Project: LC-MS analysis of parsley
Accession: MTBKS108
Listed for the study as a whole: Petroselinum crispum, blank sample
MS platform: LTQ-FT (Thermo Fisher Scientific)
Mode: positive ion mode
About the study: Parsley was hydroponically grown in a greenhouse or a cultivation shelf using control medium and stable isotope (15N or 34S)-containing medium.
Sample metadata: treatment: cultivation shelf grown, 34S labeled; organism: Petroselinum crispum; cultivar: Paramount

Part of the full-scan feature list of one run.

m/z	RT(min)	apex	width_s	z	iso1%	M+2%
519.2465	38.78	8.8e4	14	1	14	-
790.4283	38.78	6.7e4	11	1	23	5
207.1386	38.78	6.3e4	9	1	11	-
369.1923	38.78	5.8e4	14	1	9	-
786.4180	38.78	2.6e4	11	1	23	-
225.1493	38.78	2.5e4	14	1	13	-
409.1854	38.78	2.1e4	18	1	15	-
421.1491	38.78	1.8e4	16	1	15	-
428.2513	38.78	1.6e4	18	1	14	41
885.4412	38.78	1.5e4	14	1	36	-
550.1795	38.82	7.5e4	23	1	13	-
425.0946	38.82	3.9e4	26	1	9	-
859.2204	38.82	3.7e4	14	1	25	7
613.2525	38.86	1.4e5	14	1	22	2
631.2634	38.86	6.8e4	14	1	16	-
463.2197	38.86	6.6e4	14	1	11	-
813.2143	38.86	5.4e4	16	1	23	5
480.2464	38.86	3.2e4	21	1	13	-
445.2088	38.86	2.0e4	14	1	19	-
648.2902	38.86	1.8e4	14	1	21	-
595.2417	38.90	3.7e4	14	1	21	-
546.2208	38.90	3.2e4	16	1	16	-
509.2257	38.90	2.6e4	18	-	-	-
508.2780	38.90	2.0e4	16	1	16	-
389.2104	38.90	1.6e4	9	-	-	-
681.1703	38.94	4.6e4	14	1	18	-
389.2184	38.94	4.4e4	14	-	-	-
479.2145	38.94	2.0e4	21	1	15	-
483.1996	38.94	2.0e4	24	1	17	52
625.1799	39.01	3.2e4	14	1	14	-
565.1217	39.05	8.6e4	17	1	15	-
516.2675	39.05	5.0e4	38	1	11	-
549.1262	39.09	7.4e4	17	1	19	-
517.2051	39.14	4.7e4	19	1	13	-
340.1613	39.18	4.4e4	22	1	7	-
503.1407	39.18	1.6e4	19	1	17	-
679.2264	39.25	9.8e4	19	1	27	3
416.2505	39.25	3.2e4	14	-	-	-
485.1305	39.25	2.6e4	31	1	15	-
520.2200	39.25	1.8e4	14	1	32	98
444.2820	39.29	3.3e4	12	1	13	-
427.0887	39.33	6.6e4	26	1	11	-
431.1565	39.33	2.6e4	17	1	12	-
511.2406	39.37	1.0e5	17	1	15	2
434.2763	39.37	4.8e4	14	1	12	-
406.2450	39.37	4.6e4	14	1	10	-
227.1648	39.37	2.9e4	14	1	9	-
565.1215	39.41	9.9e4	16	1	16	2
729.1814	39.45	2.9e4	16	-	-	-
465.2349	39.49	9.9e4	14	1	13	-
631.2628	39.49	6.8e4	19	1	19	3
503.1909	39.49	5.2e4	14	1	11	-
613.2524	39.49	4.2e4	16	1	15	-
510.2932	39.49	4.1e4	14	1	13	-
447.2243	39.53	6.1e4	14	1	11	-
295.1034	39.53	1.5e4	14	-	-	-
400.2191	39.57	1.2e5	16	1	10	-
443.2995	39.57	6.9e4	12	1	10	-
526.2307	39.57	3.4e4	19	1	15	-
459.6997	39.57	2.3e4	12	2	36	-
784.1694	39.61	3.7e4	16	1	14	-
588.2527	39.61	2.3e4	26	1	12	-
496.1838	39.61	1.8e4	16	1	16	-
458.2979	39.65	2.9e4	26	1	16	-
309.1917	39.65	2.9e4	21	1	12	-
526.2516	39.65	2.0e4	14	1	13	-
599.1634	39.65	1.6e4	16	1	29	-
509.2252	39.68	1.9e4	19	1	16	-
430.2663	39.68	1.7e4	33	1	12	-
516.2672	39.72	3.5e4	14	1	15	-
813.2130	39.72	2.3e4	16	1	25	8
390.1410	39.72	1.8e4	26	-	-	-
621.1839	39.76	8.2e4	14	1	17	-
413.1092	39.76	5.3e4	23	1	12	-
384.2240	39.76	5.2e4	14	1	11	-
627.1584	39.76	1.9e4	12	1	15	-
562.1790	39.80	4.4e4	21	1	17	-
433.1720	39.80	2.3e4	19	1	16	-
341.1392	39.84	4.1e4	12	-	-	-
425.1456	39.84	2.1e4	7	1	18	-
521.1900	39.84	1.8e4	21	1	21	-
420.1880	39.84	1.7e4	16	1	11	-
522.2197	39.88	7.8e4	14	1	13	-
425.1458	39.92	3.7e4	14	1	10	-
577.1707	39.92	3.6e4	14	1	18	-
500.1521	39.92	1.6e4	19	1	18	-
561.1963	39.92	1.5e4	16	1	21	-
441.2345	40.00	5.5e4	14	1	10	-
757.2224	40.00	4.4e4	14	1	23	-
503.1911	40.00	4.1e4	16	1	13	-
510.2929	40.00	3.4e4	14	1	15	-
465.2347	40.00	3.4e4	9	-	-	-
447.2242	40.00	2.6e4	14	1	15	-
434.2764	40.03	3.0e4	14	1	14	-
434.2036	40.03	2.6e4	16	1	18	-
861.4371	40.07	3.3e4	12	1	27	-
401.1224	40.07	1.7e4	16	1	13	-
380.1926	40.11	1.0e5	16	1	11	-
345.1554	40.11	8.5e4	16	1	10	-
340.1612	40.11	3.4e4	7	-	-	-
376.2344	40.11	1.6e4	12	-	-	-
432.1880	40.15	6.4e4	16	1	11	-
447.1151	40.15	5.4e4	23	1	11	8
633.2783	40.19	3.6e4	12	1	15	-
706.2381	40.23	3.8e4	12	1	25	-
305.1239	40.27	1.3e5	9	-	-	-
629.2678	40.27	1.2e5	16	1	17	82
387.2027	40.27	2.8e4	16	1	11	-
471.1283	40.31	2.6e4	14	1	14	-
465.2350	40.38	7.5e4	13	1	10	-
451.1828	40.38	4.1e4	18	1	14	-
698.1757	40.38	2.2e4	20	1	54	12
667.2457	40.38	1.7e4	22	1	28	-
453.2349	40.38	1.6e4	13	-	-	-
479.1050	40.42	1.3e5	20	1	9	2
662.2898	40.42	1.3e5	18	1	19	3
361.0907	40.42	1.1e5	25	1	8	3
368.1927	40.42	1.0e5	22	1	9	-
249.0612	40.42	3.1e4	27	1	7	-
345.1168	40.42	2.6e4	20	1	9	-
461.0946	40.42	2.3e4	18	1	11	-
511.1591	40.42	1.9e4	20	2	34	-
1020.3059	40.42	1.5e4	18	1	74	29
430.1359	40.45	1.0e5	22	1	10	-
395.0989	40.45	4.7e4	25	1	17	-
231.0506	40.45	4.3e4	25	-	-	-
683.2196	40.45	3.6e4	20	1	23	-
458.1902	40.45	2.3e4	13	-	-	-
669.3002	40.45	2.3e4	25	1	22	-
290.0880	40.45	1.6e4	27	-	-	-
669.2224	40.45	1.6e4	20	1	30	-
340.1039	40.49	7.5e4	29	1	8	-
417.0735	40.49	1.7e4	29	-	-	-
477.1754	40.53	6.9e4	13	1	11	-
484.2774	40.53	6.0e4	13	1	10	-
461.2013	40.53	1.9e4	13	1	12	-
393.1772	40.53	1.9e4	27	1	18	-
507.2095	40.53	1.9e4	16	1	19	-
389.2185	40.57	5.7e4	16	-	-	-
551.2152	40.57	4.8e4	13	1	16	6
521.2617	40.57	2.3e4	22	1	16	-
511.2411	40.57	1.5e4	29	1	24	-
607.2051	40.61	5.4e4	20	1	18	-
436.2195	40.64	2.5e4	18	1	14	-
471.1153	40.64	2.0e4	21	-	-	-
441.2348	40.68	1.6e4	14	-	-	-
517.2300	40.72	1.0e5	14	1	14	-
843.2238	40.72	7.5e4	12	1	15	4
455.1333	40.72	6.0e4	14	1	10	-
783.1661	40.72	5.4e4	18	1	22	5
462.2351	40.72	3.6e4	14	1	15	-
513.2930	40.76	2.1e4	14	1	14	-
323.2074	40.83	6.3e4	21	-	-	-
472.2771	40.83	6.2e4	19	1	10	-
609.2779	40.83	4.2e4	12	1	15	-
479.2119	40.83	4.0e4	14	1	7	-
465.2349	40.83	3.6e4	14	-	-	-
477.1889	40.87	3.2e4	14	1	12	-
385.1870	40.91	9.2e4	14	1	13	-
480.2457	40.91	8.9e4	14	1	12	-
506.1681	40.91	2.5e4	28	1	13	18
514.2307	40.91	2.1e4	12	1	18	-
477.1414	40.91	1.8e4	16	1	19	-
530.1889	40.95	1.2e5	19	1	17	-
339.0933	40.95	6.0e4	14	1	5	-
488.2148	40.95	5.6e4	16	1	11	-
881.3919	40.95	2.2e4	9	1	30	-
321.0827	40.95	2.0e4	14	-	-	-
247.0972	40.95	1.8e4	19	1	12	-
339.1083	40.99	1.0e5	23	1	11	-
425.1457	40.99	8.7e4	19	1	13	-
415.1249	41.07	2.8e4	9	1	17	-
350.2186	41.07	2.2e4	12	-	-	-
465.1411	41.07	2.0e4	16	1	20	-
432.1516	41.11	8.2e4	21	1	9	-
533.2615	41.11	4.6e4	14	1	15	-
547.2412	41.11	3.8e4	16	-	-	-
453.0812	41.11	2.1e4	21	1	12	-
378.2500	41.11	1.7e4	12	-	-	-
373.1140	41.14	8.4e4	21	1	11	-
542.2618	41.14	7.8e4	16	1	18	-
345.1707	41.14	7.3e4	14	1	11	37
363.1812	41.14	4.9e4	14	1	10	-
429.1772	41.14	1.8e4	14	1	16	-
412.2191	41.18	7.9e4	14	1	9	-
570.2779	41.22	1.1e5	14	1	15	2
535.2405	41.22	6.6e4	14	1	14	-
489.1985	41.22	2.9e4	14	1	14	-
787.2697	41.22	2.7e4	19	1	29	-
521.1313	41.22	1.7e4	19	1	29	-
393.2134	41.22	1.5e4	12	-	-	-
464.2144	41.26	2.5e4	14	1	13	-
387.2027	41.26	2.2e4	19	1	13	-
413.1458	41.26	1.5e4	23	1	15	-
444.2456	41.30	2.0e4	14	1	12	-
509.1785	41.38	7.0e4	16	1	15	-
545.2252	41.38	5.3e4	14	1	15	-
467.2501	41.38	5.0e4	14	1	15	-
609.2778	41.38	4.1e4	14	1	15	-
309.1916	41.38	1.5e4	16	1	14	-
